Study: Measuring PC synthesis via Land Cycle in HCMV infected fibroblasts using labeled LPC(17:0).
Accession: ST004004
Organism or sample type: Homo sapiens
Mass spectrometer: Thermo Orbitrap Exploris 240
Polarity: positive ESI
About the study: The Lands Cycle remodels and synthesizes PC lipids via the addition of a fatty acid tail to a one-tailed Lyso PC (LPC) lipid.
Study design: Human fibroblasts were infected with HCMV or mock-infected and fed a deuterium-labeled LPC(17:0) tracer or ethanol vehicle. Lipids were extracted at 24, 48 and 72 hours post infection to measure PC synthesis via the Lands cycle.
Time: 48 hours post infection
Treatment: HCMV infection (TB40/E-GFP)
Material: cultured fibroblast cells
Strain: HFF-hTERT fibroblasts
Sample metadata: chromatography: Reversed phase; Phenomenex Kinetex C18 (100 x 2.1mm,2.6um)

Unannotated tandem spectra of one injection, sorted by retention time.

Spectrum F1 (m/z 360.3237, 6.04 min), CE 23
high [30-100%] | 360.323

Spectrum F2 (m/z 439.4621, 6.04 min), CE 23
high [30-100%] | 184.776 202.089 228.965 314.732 336.992 384.201

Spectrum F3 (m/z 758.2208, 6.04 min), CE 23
high [30-100%] | 184.073 281.051 299.062 355.069 359.028 415.037 429.089 503.107
mid [5-30%] | 149.045 167.055 221.085 225.043 228.966 239.095 295.104 323.954 341.018 676.395

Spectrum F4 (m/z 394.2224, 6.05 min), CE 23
high [30-100%] | 228.198

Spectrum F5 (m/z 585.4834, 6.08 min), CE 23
high [30-100%] | 133.086 177.113 228.968 262.882 264.268 295.952 314.083 418.688 459.734 464.326 485.750 569.425

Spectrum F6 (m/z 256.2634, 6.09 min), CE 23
high [30-100%] | 256.263

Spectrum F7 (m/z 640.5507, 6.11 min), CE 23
high [30-100%] | 161.920 173.091 175.908 254.056 324.208 462.276 632.330

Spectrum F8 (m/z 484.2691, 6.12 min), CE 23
high [30-100%] | 484.275
mid [5-30%] | 89.060 133.086 155.007 160.107 329.201 454.986

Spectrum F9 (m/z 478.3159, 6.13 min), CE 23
high [30-100%] | 87.008 95.121 110.987 142.833 187.086 202.066 234.989 244.887 378.893

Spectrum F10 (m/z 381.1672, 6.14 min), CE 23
high [30-100%] | 381.167
low [0-5%] | 88.059 154.885 228.968

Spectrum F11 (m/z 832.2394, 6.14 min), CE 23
high [30-100%] | 184.073 355.070
mid [5-30%] | 89.110 192.977 221.085 239.096 281.052 299.062 359.029 382.719 399.989 415.036 429.089 445.234 474.711 503.105

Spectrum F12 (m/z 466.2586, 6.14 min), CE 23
high [30-100%] | 281.193 293.117 357.273 370.935 447.698

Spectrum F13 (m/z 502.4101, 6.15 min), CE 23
high [30-100%] | 59.886 167.152 224.036 228.966 281.051 299.062 349.217 415.037

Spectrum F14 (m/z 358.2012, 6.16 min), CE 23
high [30-100%] | 336.046 358.202

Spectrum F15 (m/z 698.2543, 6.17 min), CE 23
high [30-100%] | 164.063 170.918 184.073 200.255 236.166 281.050 292.194 295.104 317.839 321.948 501.910

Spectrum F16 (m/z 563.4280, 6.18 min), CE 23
high [30-100%] | 563.427
low [0-5%] | 397.332

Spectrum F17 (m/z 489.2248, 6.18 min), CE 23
high [30-100%] | 377.187 433.250 489.225
low [0-5%] | 72.917 75.095 83.905 127.171 138.060 196.085 228.963 268.954 320.108 321.123 400.986 420.651 471.402

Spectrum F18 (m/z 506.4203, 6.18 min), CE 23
high [30-100%] | 73.913 124.988 183.112 195.084 228.960 228.974 408.936

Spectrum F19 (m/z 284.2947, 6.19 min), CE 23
high [30-100%] | 284.294

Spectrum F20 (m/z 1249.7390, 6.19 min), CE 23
high [30-100%] | 1249.739
low [0-5%] | 884.601

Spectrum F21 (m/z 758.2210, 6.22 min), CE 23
high [30-100%] | 281.051 299.062 355.069 359.028 415.037 429.089 503.108
mid [5-30%] | 149.045 184.073 221.085 225.044 228.962 239.095 341.018 431.217 433.232 445.232 447.249

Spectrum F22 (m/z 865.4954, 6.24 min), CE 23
high [30-100%] | 865.496
low [0-5%] | 104.948 114.908 167.907 190.119 240.950 291.331 509.203 755.887

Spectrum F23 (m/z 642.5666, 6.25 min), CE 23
high [30-100%] | 97.900 135.080 191.106 228.964 402.430 423.724 489.840 510.049 571.859 642.561

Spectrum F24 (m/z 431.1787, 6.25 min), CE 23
high [30-100%] | 431.179
mid [5-30%] | 202.078
low [0-5%] | 80.914 172.936 203.082 333.324 361.025

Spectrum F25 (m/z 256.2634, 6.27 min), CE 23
high [30-100%] | 256.263

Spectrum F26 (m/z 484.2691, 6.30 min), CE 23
high [30-100%] | 484.274
mid [5-30%] | 89.060 322.912

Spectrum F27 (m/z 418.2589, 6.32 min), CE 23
high [30-100%] | 75.924 78.029 85.016 190.224 228.969 264.759

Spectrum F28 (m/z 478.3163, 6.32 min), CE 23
high [30-100%] | 148.037 228.967 312.919 339.911 436.470

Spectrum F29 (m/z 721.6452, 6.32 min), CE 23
high [30-100%] | 721.644
mid [5-30%] | 184.073
low [0-5%] | 90.941 124.848 179.805 380.315 405.703 467.360 537.308 539.177

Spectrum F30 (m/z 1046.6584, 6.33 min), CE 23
high [30-100%] | 1046.658
low [0-5%] | 884.599

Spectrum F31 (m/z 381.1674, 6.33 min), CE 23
high [30-100%] | 381.167
low [0-5%] | 53.892 67.003 228.967 249.181 264.306 349.204 361.993

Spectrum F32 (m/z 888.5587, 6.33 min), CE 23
high [30-100%] | 107.967 184.074 202.066 213.827 221.031 351.295 404.762 843.627

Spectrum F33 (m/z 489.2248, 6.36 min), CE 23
high [30-100%] | 489.225
mid [5-30%] | 377.188 433.250
low [0-5%] | 86.064 118.976 131.090 161.118 190.925 202.089 239.890 400.984 418.995 453.519

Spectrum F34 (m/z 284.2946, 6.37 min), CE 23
high [30-100%] | 284.294

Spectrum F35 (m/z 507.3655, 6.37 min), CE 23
high [30-100%] | 507.365
low [0-5%] | 68.885 79.027 108.068 109.140 127.142 151.984 228.961 228.975 341.269 423.715 454.712

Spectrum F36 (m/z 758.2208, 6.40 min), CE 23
high [30-100%] | 281.051 299.062 355.070 359.029 415.038 429.089 503.108
mid [5-30%] | 149.045 167.055 184.073 221.085 225.043 228.964 239.095 295.103 299.082 341.019 758.227

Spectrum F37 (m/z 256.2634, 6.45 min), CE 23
high [30-100%] | 256.263

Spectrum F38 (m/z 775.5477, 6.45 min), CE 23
high [30-100%] | 184.073
mid [5-30%] | 113.869 228.965 307.013 338.046 339.290 390.792 404.497 407.035 457.977

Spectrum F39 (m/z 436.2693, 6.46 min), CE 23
high [30-100%] | 79.000 140.080 173.863 228.960 376.278 421.115

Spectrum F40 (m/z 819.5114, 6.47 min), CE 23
high [30-100%] | 819.510
low [0-5%] | 184.073 233.918 481.230 645.137

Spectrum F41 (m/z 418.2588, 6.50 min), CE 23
high [30-100%] | 202.078
mid [5-30%] | 53.922 151.011 170.180 170.941 186.056 203.083 228.961 261.122 357.124 386.687

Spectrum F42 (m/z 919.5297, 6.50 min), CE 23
high [30-100%] | 283.019 659.501 919.523
mid [5-30%] | 202.078 286.991 637.519
low [0-5%] | 155.896 203.082 287.994 288.994 391.955 429.238 461.478 552.792 649.274 660.501 677.511

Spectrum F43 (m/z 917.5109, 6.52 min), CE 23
high [30-100%] | 917.512
mid [5-30%] | 286.990
low [0-5%] | 202.078 647.256

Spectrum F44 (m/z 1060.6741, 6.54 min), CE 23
high [30-100%] | 1060.674
low [0-5%] | 898.614

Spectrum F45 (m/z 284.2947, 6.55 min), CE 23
high [30-100%] | 284.294

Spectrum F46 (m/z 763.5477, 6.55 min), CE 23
high [30-100%] | 184.073
mid [5-30%] | 102.964 185.077 221.086 228.961 228.973 237.829 289.921 303.081 327.290 347.753 683.586 734.708

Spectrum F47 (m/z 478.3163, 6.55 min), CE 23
high [30-100%] | 51.964 61.216 69.752 79.231 80.807 134.435 221.467 332.043 341.553

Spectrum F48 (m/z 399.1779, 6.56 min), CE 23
high [30-100%] | 399.177
low [0-5%] | 57.070 81.070 97.135 117.111 127.086 134.117 156.147 328.377 357.134 380.351

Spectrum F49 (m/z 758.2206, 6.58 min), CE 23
high [30-100%] | 281.051 299.062 355.071 359.029 415.037 429.088 503.107
mid [5-30%] | 149.045 167.056 184.073 221.084 225.043 228.961 239.095 295.103 299.082 341.018 758.226

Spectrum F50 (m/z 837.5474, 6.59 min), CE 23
high [30-100%] | 184.074 196.951 228.967 340.330 342.376 365.773 391.256 561.917 577.521 711.544
mid [5-30%] | 130.961

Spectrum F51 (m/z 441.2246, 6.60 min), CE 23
high [30-100%] | 441.224
low [0-5%] | 222.935 228.960

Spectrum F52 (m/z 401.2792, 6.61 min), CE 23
high [30-100%] | 57.997 57.999 84.056 105.888 198.964 211.891 228.961 287.819

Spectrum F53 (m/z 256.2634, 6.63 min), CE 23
high [30-100%] | 256.263

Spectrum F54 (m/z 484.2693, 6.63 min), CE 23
high [30-100%] | 484.275
mid [5-30%] | 106.140 114.137 118.977 252.845 306.315 467.360

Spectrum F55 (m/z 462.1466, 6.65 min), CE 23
high [30-100%] | 58.032 67.021 111.103 178.788 228.964 273.807 353.692

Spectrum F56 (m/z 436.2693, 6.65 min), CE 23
high [30-100%] | 202.066 204.182 219.963 226.865 329.157 364.654

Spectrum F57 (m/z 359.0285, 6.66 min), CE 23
high [30-100%] | 341.018 359.029
mid [5-30%] | 344.977
low [0-5%] | 109.925 206.896 232.120

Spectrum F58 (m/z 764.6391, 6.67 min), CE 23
high [30-100%] | 764.638
low [0-5%] | 102.128 184.073 482.384 500.394 623.501

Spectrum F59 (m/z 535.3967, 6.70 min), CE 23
high [30-100%] | 535.396
low [0-5%] | 369.299

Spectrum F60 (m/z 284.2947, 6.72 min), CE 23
high [30-100%] | 284.295

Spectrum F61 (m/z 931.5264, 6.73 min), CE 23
high [30-100%] | 931.526
mid [5-30%] | 286.990
low [0-5%] | 305.001 341.025 647.256

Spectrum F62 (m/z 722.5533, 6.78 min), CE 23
high [30-100%] | 722.554
mid [5-30%] | 184.074
low [0-5%] | 185.077 520.509 693.512

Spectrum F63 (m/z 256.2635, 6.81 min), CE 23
high [30-100%] | 256.263

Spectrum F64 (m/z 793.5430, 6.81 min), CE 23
high [30-100%] | 666.482 725.556
mid [5-30%] | 184.073 793.545
low [0-5%] | 86.096 185.077 542.489 667.484 726.561

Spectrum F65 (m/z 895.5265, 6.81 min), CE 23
high [30-100%] | 895.526
mid [5-30%] | 286.990
low [0-5%] | 104.107 225.057 260.161 283.019 295.774 305.000 551.166 573.874 585.245 591.531 666.480 725.555 770.533

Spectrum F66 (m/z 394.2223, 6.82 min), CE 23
high [30-100%] | 82.085 92.071 97.047 152.965 298.234 326.258

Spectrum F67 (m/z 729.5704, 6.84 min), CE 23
high [30-100%] | 184.073 711.560
mid [5-30%] | 670.498 729.581
low [0-5%] | 210.069 228.966 546.504

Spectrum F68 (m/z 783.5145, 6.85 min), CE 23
high [30-100%] | 184.073 444.219 447.248 461.264 503.292 727.562 728.451
mid [5-30%] | 185.077 207.999 327.290 341.305 602.520 603.534 652.438 668.486 682.447 755.570 769.515

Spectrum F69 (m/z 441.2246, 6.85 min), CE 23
high [30-100%] | 441.224
low [0-5%] | 59.082 63.078 79.887 160.922 188.916

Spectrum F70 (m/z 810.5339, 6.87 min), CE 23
high [30-100%] | 184.073 207.998 666.482 725.556
mid [5-30%] | 542.492 603.534 625.516 752.518 810.524
low [0-5%] | 86.096 290.009 669.485 723.490 726.564 742.526

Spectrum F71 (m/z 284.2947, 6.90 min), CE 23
high [30-100%] | 284.294

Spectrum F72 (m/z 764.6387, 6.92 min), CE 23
high [30-100%] | 764.639
mid [5-30%] | 184.073 579.525 623.502
low [0-5%] | 102.128 185.078 202.089 228.961 337.273 339.289 372.670 482.383 500.394 578.524 581.454 624.505 663.457 705.444

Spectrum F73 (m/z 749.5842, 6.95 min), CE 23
high [30-100%] | 184.073
mid [5-30%] | 749.581
low [0-5%] | 564.505

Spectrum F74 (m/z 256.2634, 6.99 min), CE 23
high [30-100%] | 256.263
